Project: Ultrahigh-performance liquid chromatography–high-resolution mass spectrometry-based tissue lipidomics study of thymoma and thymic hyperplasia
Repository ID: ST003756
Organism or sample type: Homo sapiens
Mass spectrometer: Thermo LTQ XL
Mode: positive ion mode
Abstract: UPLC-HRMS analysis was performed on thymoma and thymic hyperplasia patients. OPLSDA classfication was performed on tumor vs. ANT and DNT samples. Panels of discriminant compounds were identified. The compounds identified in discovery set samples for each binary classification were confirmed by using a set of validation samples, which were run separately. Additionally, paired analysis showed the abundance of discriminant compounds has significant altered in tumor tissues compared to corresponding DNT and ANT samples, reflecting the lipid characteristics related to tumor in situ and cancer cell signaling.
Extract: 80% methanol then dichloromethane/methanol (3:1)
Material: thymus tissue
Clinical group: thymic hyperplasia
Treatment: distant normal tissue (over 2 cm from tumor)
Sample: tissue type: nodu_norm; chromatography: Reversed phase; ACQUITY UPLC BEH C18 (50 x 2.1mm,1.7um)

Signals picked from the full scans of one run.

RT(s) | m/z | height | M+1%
45 | 346.331 | 8.9e5 | 17
45 | 130.159 | 4.9e5 | 5
45 | 206.096 | 1.5e5 | 7
46 | 500.275 | 9.8e4 | -
47 | 280.263 | 1.2e5 | 11
47 | 258.279 | 7.2e4 | 10
48 | 368.425 | 9.3e5 | 23
48 | 296.258 | 5.4e5 | 17
48 | 341.316 | 5.3e5 | 15
48 | 279.159 | 2.4e5 | 12
48 | 488.357 | 2.4e5 | 11
48 | 532.383 | 8.1e4 | 23
49 | 526.292 | 1.3e6 | 24
49 | 400.305 | 4.2e5 | 13
49 | 389.112 | 4.2e5 | -
49 | 444.331 | 3.6e5 | 13
49 | 406.138 | 2.1e5 | 3
49 | 428.336 | 1.2e5 | 11
49 | 384.310 | 7.0e4 | 13
50 | 544.339 | 1.0e6 | 24
50 | 343.331 | 2.6e5 | 14
50 | 356.279 | 2.3e5 | 12
50 | 494.323 | 9.2e4 | 16
51 | 502.292 | 6.2e6 | 28
51 | 298.274 | 2.9e5 | 11
51 | 1003.576 | 9.1e4 | 47
52 | 520.339 | 4.5e6 | 29
52 | 374.362 | 3.4e5 | 14
52 | 298.347 | 1.5e5 | 11
52 | 324.289 | 1.3e5 | 13
53 | 478.292 | 7.3e6 | 26
53 | 330.336 | 2.0e6 | 21
53 | 528.307 | 5.5e5 | 21
53 | 979.577 | 1.7e5 | 52
54 | 546.354 | 2.1e5 | 21
54 | 955.576 | 1.2e5 | 48
54 | 400.377 | 9.4e4 | 18
55 | 356.352 | 6.3e5 | 20
55 | 480.156 | 3.5e5 | 16
55 | 463.130 | 1.6e5 | 17
55 | 286.310 | 8.8e4 | 10
55 | 504.307 | 7.1e5 | 21
55 | 524.297 | 2.3e5 | 14
55 | 508.187 | 1.8e5 | 18
57 | 300.289 | 2.4e5 | 12
58 | 496.339 | 7.7e6 | 27
58 | 522.354 | 3.1e6 | 29
58 | 530.323 | 8.0e5 | 25
58 | 594.375 | 8.7e4 | 24
59 | 454.292 | 6.1e5 | 16
59 | 326.305 | 3.2e5 | 15
59 | 666.432 | 1.0e5 | 25
60 | 480.308 | 4.5e6 | 26
60 | 463.377 | 4.9e5 | 21
60 | 508.435 | 4.1e5 | 25
60 | 445.367 | 9.9e4 | 18
61 | 427.356 | 9.6e4 | 19
62 | 326.378 | 4.9e5 | 18
62 | 506.323 | 2.4e5 | 15
62 | 402.393 | 1.3e5 | 15
63 | 358.368 | 1.4e6 | 22
63 | 121.122 | 1.0e5 | -
64 | 280.263 | 7.9e5 | 18
64 | 559.519 | 3.3e5 | 27
64 | 650.438 | 2.4e5 | 21
64 | 102.127 | 1.9e5 | -
64 | 297.290 | 1.2e5 | 13
65 | 554.175 | 2.6e5 | 30
66 | 482.359 | 1.5e5 | 13
67 | 526.313 | 2.1e5 | 13
67 | 808.568 | 1.1e5 | 34
67 | 377.211 | 1.1e5 | 11
69 | 102.127 | 2.2e5 | 5
70 | 113.107 | 7.2e4 | -
72 | 393.206 | 2.2e5 | 11
73 | 102.127 | 2.0e5 | -
73 | 256.263 | 1.8e5 | 12
74 | 524.370 | 1.7e6 | 28
74 | 537.534 | 3.0e5 | 27
75 | 327.336 | 8.8e4 | 13
76 | 563.550 | 2.7e6 | 41
76 | 282.279 | 2.4e6 | 20
76 | 299.305 | 3.7e5 | 18
78 | 482.323 | 8.7e5 | 23
78 | 304.261 | 2.2e5 | 15
78 | 508.338 | 2.1e5 | 14
78 | 917.783 | 1.0e5 | 44
81 | 102.127 | 1.4e5 | -
86 | 102.127 | 2.2e5 | -
86 | 678.469 | 1.6e5 | 25
86 | 460.268 | 9.1e4 | 19
87 | 628.193 | 1.2e5 | 40
90 | 102.127 | 2.4e5 | -
94 | 836.600 | 8.0e4 | 36
95 | 177.033 | 1.2e5 | -
98 | 102.127 | 2.4e5 | -
98 | 113.107 | 9.0e4 | -
99 | 174.160 | 7.0e4 | -
101 | 102.127 | 2.4e5 | -
103 | 470.362 | 7.9e4 | 23
105 | 790.558 | 1.3e5 | 27
107 | 284.295 | 2.3e5 | 16
107 | 567.581 | 1.5e5 | 25
108 | 593.597 | 3.0e5 | 38
109 | 310.310 | 4.6e5 | 21
109 | 619.613 | 3.2e5 | 41
109 | 327.336 | 7.7e4 | 17
111 | 391.283 | 1.1e5 | 13
111 | 177.033 | 1.0e5 | -
114 | 456.440 | 1.7e5 | 23
114 | 436.341 | 7.9e4 | -
115 | 177.033 | 1.2e5 | -
116 | 102.127 | 2.2e5 | -
116 | 113.107 | 8.6e4 | -
117 | 118.086 | 7.0e4 | -
123 | 770.667 | 1.4e5 | 32
125 | 368.424 | 8.0e4 | 17
126 | 102.127 | 2.0e5 | -
128 | 102.127 | 2.5e5 | -
131 | 102.127 | 2.4e5 | -
132 | 561.443 | 9.1e4 | 25
132 | 118.086 | 7.3e4 | -
133 | 174.160 | 7.4e4 | -
134 | 102.127 | 2.6e5 | -
134 | 113.107 | 1.0e5 | -
135 | 177.033 | 1.2e5 | -
136 | 115.122 | 7.6e4 | -
140 | 102.127 | 2.5e5 | -
148 | 113.107 | 1.1e5 | -
148 | 118.086 | 7.7e4 | -
148 | 115.122 | 7.6e4 | -
148 | 174.160 | 7.5e4 | -
149 | 102.127 | 2.7e5 | -
154 | 111.091 | 7.0e4 | -
159 | 102.127 | 2.7e5 | -
161 | 115.122 | 7.8e4 | -
162 | 118.086 | 7.7e4 | -
163 | 177.033 | 1.2e5 | -
167 | 102.127 | 2.6e5 | -
169 | 774.563 | 1.2e5 | 29
169 | 381.278 | 1.1e5 | -
169 | 382.285 | 7.6e4 | 17
172 | 102.127 | 2.5e5 | -
172 | 115.122 | 7.7e4 | -
172 | 118.086 | 7.6e4 | -
173 | 772.548 | 1.2e5 | 30
176 | 484.471 | 1.6e5 | 26
178 | 111.091 | 7.1e4 | -
181 | 177.033 | 1.3e5 | -
181 | 174.160 | 8.2e4 | -
182 | 111.091 | 8.2e4 | -
182 | 115.122 | 8.1e4 | -
184 | 102.127 | 2.5e5 | -
187 | 774.563 | 9.3e4 | 30
187 | 174.160 | 7.9e4 | -
187 | 115.122 | 7.3e4 | -
193 | 102.127 | 2.7e5 | -
193 | 113.107 | 1.1e5 | -
193 | 118.086 | 7.9e4 | -
193 | 115.122 | 7.3e4 | -
198 | 115.122 | 7.8e4 | -
201 | 772.547 | 7.3e4 | 30
202 | 118.086 | 7.7e4 | -
203 | 102.127 | 2.5e5 | -
203 | 177.033 | 1.2e5 | -
204 | 516.424 | 3.1e5 | 27
204 | 488.393 | 7.2e4 | 16
209 | 174.160 | 7.6e4 | -
215 | 177.033 | 1.2e5 | -
216 | 462.393 | 1.1e5 | 21
218 | 118.086 | 7.9e4 | -
218 | 115.122 | 7.8e4 | 5
218 | 174.160 | 7.7e4 | -
220 | 102.127 | 2.8e5 | -
220 | 113.107 | 1.0e5 | -
224 | 102.127 | 2.7e5 | -
229 | 174.160 | 8.1e4 | -
230 | 102.127 | 2.8e5 | -
234 | 177.033 | 1.2e5 | -
235 | 113.107 | 1.1e5 | -
237 | 118.086 | 8.3e4 | -
238 | 115.122 | 7.4e4 | -
239 | 102.127 | 2.9e5 | -
239 | 113.107 | 1.1e5 | -
239 | 429.404 | 7.9e4 | 13
241 | 698.498 | 1.5e5 | 36
245 | 102.127 | 2.8e5 | -
246 | 177.034 | 1.2e5 | -
249 | 448.389 | 1.1e5 | 17
250 | 492.440 | 1.3e5 | 25
251 | 429.373 | 1.1e6 | 32
251 | 447.382 | 1.1e5 | -
251 | 391.284 | 1.0e5 | 18
252 | 113.107 | 8.6e4 | -
256 | 476.409 | 1.6e6 | 34
256 | 431.351 | 1.1e6 | 31
257 | 102.127 | 2.5e5 | -
257 | 504.440 | 1.2e5 | 23
259 | 102.127 | 2.7e5 | -
261 | 102.127 | 2.7e5 | -
261 | 802.595 | 1.3e5 | 29
261 | 118.086 | 7.6e4 | -
263 | 113.107 | 9.4e4 | -
265 | 800.579 | 1.5e5 | 30
265 | 121.122 | 8.4e4 | -
267 | 512.503 | 3.8e6 | 36
270 | 102.127 | 3.2e5 | -
270 | 174.160 | 8.3e4 | -
271 | 113.107 | 9.9e4 | -
272 | 177.033 | 1.2e5 | -
273 | 538.518 | 3.0e5 | 34
273 | 113.107 | 9.9e4 | -
273 | 118.086 | 7.8e4 | -
274 | 102.127 | 3.1e5 | -
275 | 462.146 | 2.1e5 | 31
276 | 802.595 | 1.1e5 | 38
278 | 102.127 | 3.1e5 | -
279 | 429.404 | 8.8e4 | -
282 | 177.034 | 1.1e5 | -
283 | 102.127 | 2.8e5 | -
283 | 118.086 | 7.9e4 | -
287 | 800.579 | 1.1e5 | 34
288 | 516.424 | 1.5e5 | 21
289 | 544.456 | 4.9e5 | 32
290 | 115.122 | 7.0e4 | -
291 | 177.033 | 1.1e5 | -
291 | 113.107 | 9.7e4 | -
292 | 436.341 | 1.0e5 | -
294 | 102.127 | 3.1e5 | -
297 | 121.122 | 7.8e4 | -
298 | 102.127 | 3.1e5 | -
298 | 174.160 | 7.9e4 | -
299 | 675.543 | 1.5e5 | 35
299 | 177.033 | 1.1e5 | -
303 | 113.107 | 9.7e4 | -
305 | 102.127 | 3.2e5 | -
307 | 174.160 | 8.3e4 | -
309 | 701.559 | 2.1e5 | 34
316 | 113.107 | 9.7e4 | -
317 | 177.033 | 1.1e5 | -
318 | 121.122 | 7.8e4 | -
318 | 118.086 | 7.4e4 | -
320 | 102.127 | 3.0e5 | -
321 | 726.529 | 7.9e4 | 31
327 | 536.503 | 4.1e5 | 34
327 | 102.127 | 3.2e5 | -
327 | 730.537 | 1.4e5 | 29
332 | 102.127 | 3.4e5 | -
332 | 311.013 | 1.8e5 | 5
332 | 177.034 | 1.6e5 | -
332 | 250.956 | 1.2e5 | 2
335 | 806.570 | 3.3e5 | 40
335 | 102.127 | 3.3e5 | -
336 | 121.122 | 9.5e4 | -
337 | 756.553 | 1.6e5 | 31
337 | 118.086 | 8.8e4 | -
338 | 113.107 | 9.5e4 | -
340 | 780.553 | 1.8e5 | 35
341 | 102.127 | 3.4e5 | 6
341 | 174.160 | 8.7e4 | -
341 | 115.122 | 7.2e4 | -
342 | 121.122 | 9.2e4 | -
343 | 689.559 | 4.2e5 | 38
343 | 102.127 | 3.2e5 | -
344 | 876.559 | 1.8e5 | 32
344 | 369.351 | 8.0e4 | 22
348 | 118.086 | 8.5e4 | -
351 | 782.569 | 3.2e5 | 43
352 | 102.127 | 3.0e5 | -
354 | 121.122 | 9.5e4 | -
356 | 540.534 | 3.5e6 | 37
356 | 118.086 | 8.0e4 | -
360 | 121.122 | 9.3e4 | -
363 | 177.033 | 1.2e5 | -
363 | 113.107 | 9.4e4 | -
364 | 102.127 | 3.3e5 | -
365 | 118.086 | 7.8e4 | -
365 | 145.169 | 7.0e4 | -
366 | 536.165 | 1.4e6 | 50
366 | 102.127 | 3.0e5 | -
368 | 174.160 | 8.5e4 | -
371 | 240.268 | 1.4e5 | 10
373 | 102.127 | 3.1e5 | -
374 | 113.107 | 9.2e4 | -
376 | 572.487 | 1.7e5 | 31
377 | 102.127 | 3.1e5 | -
380 | 806.570 | 4.9e5 | 48
381 | 121.122 | 9.1e4 | -
381 | 118.086 | 8.0e4 | -
384 | 177.033 | 1.1e5 | -
385 | 118.086 | 7.4e4 | -
386 | 102.127 | 3.2e5 | -
386 | 174.160 | 8.3e4 | -
388 | 113.107 | 9.3e4 | -
389 | 102.127 | 3.2e5 | -
389 | 118.086 | 7.6e4 | -
394 | 102.127 | 2.4e5 | -
398 | 703.575 | 5.4e6 | 44
399 | 706.537 | 3.7e5 | 32
402 | 121.122 | 9.4e4 | -
403 | 118.086 | 7.2e4 | -
404 | 764.522 | 1.7e5 | 36
405 | 536.502 | 1.2e5 | 23
406 | 113.107 | 7.7e4 | -
407 | 102.127 | 2.4e5 | -
407 | 177.033 | 9.5e4 | -
409 | 732.553 | 5.8e5 | 43
409 | 102.127 | 2.5e5 | -
409 | 729.589 | 1.4e5 | 31
411 | 782.570 | 3.2e6 | 49
411 | 121.122 | 9.3e4 | -
411 | 118.086 | 7.7e4 | -
414 | 102.127 | 2.8e5 | -
415 | 808.585 | 5.3e5 | 48
418 | 113.107 | 8.6e4 | -
419 | 538.518 | 3.6e5 | 35
420 | 102.127 | 3.0e5 | -
421 | 113.107 | 8.3e4 | -
422 | 102.127 | 2.7e5 | -
424 | 118.086 | 7.7e4 | -
432 | 758.570 | 1.2e7 | 46
433 | 836.541 | 8.7e4 | 42
434 | 102.127 | 2.1e5 | -
434 | 758.593 | 7.3e4 | 36
435 | 121.122 | 1.1e5 | -
436 | 700.571 | 1.1e5 | 33
437 | 784.584 | 1.7e6 | 47
438 | 740.523 | 4.0e5 | 41
444 | 102.127 | 2.7e5 | -
445 | 705.590 | 6.1e5 | 38
445 | 766.536 | 1.4e5 | 33
446 | 102.127 | 2.6e5 | -
446 | 632.523 | 8.0e4 | 28
447 | 660.555 | 1.2e5 | 35
448 | 102.127 | 2.4e5 | -
450 | 102.127 | 2.6e5 | -
452 | 810.599 | 1.4e5 | 35
452 | 177.033 | 1.0e5 | -
453 | 904.591 | 8.3e5 | 50
456 | 102.127 | 2.7e5 | -
458 | 177.033 | 1.0e5 | -
458 | 118.086 | 7.8e4 | -
459 | 717.589 | 1.2e5 | 30
459 | 121.122 | 9.9e4 | -
460 | 720.553 | 2.0e5 | 32
462 | 716.522 | 3.9e5 | 41
462 | 786.590 | 1.2e5 | -
464 | 102.127 | 2.8e5 | -
464 | 118.086 | 7.4e4 | -
467 | 113.107 | 7.7e4 | -
468 | 742.538 | 1.8e5 | 31
469 | 102.127 | 2.8e5 | -
469 | 177.033 | 1.1e5 | -
469 | 812.542 | 9.3e4 | 37
475 | 121.122 | 9.8e4 | -
477 | 113.107 | 8.4e4 | -
478 | 610.184 | 1.6e6 | 58
479 | 568.565 | 5.5e5 | 38
480 | 102.127 | 3.0e5 | -
480 | 121.122 | 9.6e4 | -
480 | 174.160 | 8.0e4 | -
481 | 113.107 | 8.1e4 | -
482 | 102.127 | 2.8e5 | -
483 | 768.590 | 2.6e5 | 38
483 | 177.033 | 9.7e4 | -
485 | 118.086 | 7.7e4 | 4
485 | 132.101 | 7.0e4 | -
485 | 145.169 | 7.0e4 | -
487 | 102.127 | 3.1e5 | -
487 | 794.605 | 1.6e5 | 38
488 | 113.107 | 8.5e4 | -
489 | 121.122 | 9.3e4 | -
491 | 788.543 | 3.0e5 | 39
492 | 102.127 | 2.9e5 | -
492 | 113.107 | 8.6e4 | -
493 | 118.086 | 7.9e4 | -
494 | 177.033 | 1.2e5 | 3
497 | 772.584 | 1.7e5 | 36
498 | 118.086 | 7.6e4 | -
499 | 102.127 | 2.9e5 | -
500 | 834.601 | 3.6e5 | 43
501 | 810.600 | 1.3e5 | 40
503 | 121.122 | 1.1e5 | -
504 | 118.086 | 8.0e4 | -
505 | 113.107 | 8.0e4 | -
506 | 680.480 | 8.6e5 | 45
506 | 102.127 | 2.6e5 | -
506 | 663.452 | 7.5e4 | 33
507 | 708.511 | 2.3e6 | 49
509 | 736.542 | 2.0e5 | 37
509 | 113.107 | 8.3e4 | -
510 | 744.590 | 3.0e5 | 39
511 | 177.033 | 1.0e5 | -
511 | 610.539 | 8.4e4 | 25
512 | 174.160 | 8.4e4 | -
514 | 770.605 | 1.4e5 | 35
515 | 177.033 | 1.0e5 | -
517 | 102.127 | 3.1e5 | 6
518 | 113.107 | 8.2e4 | -
518 | 118.086 | 7.7e4 | -
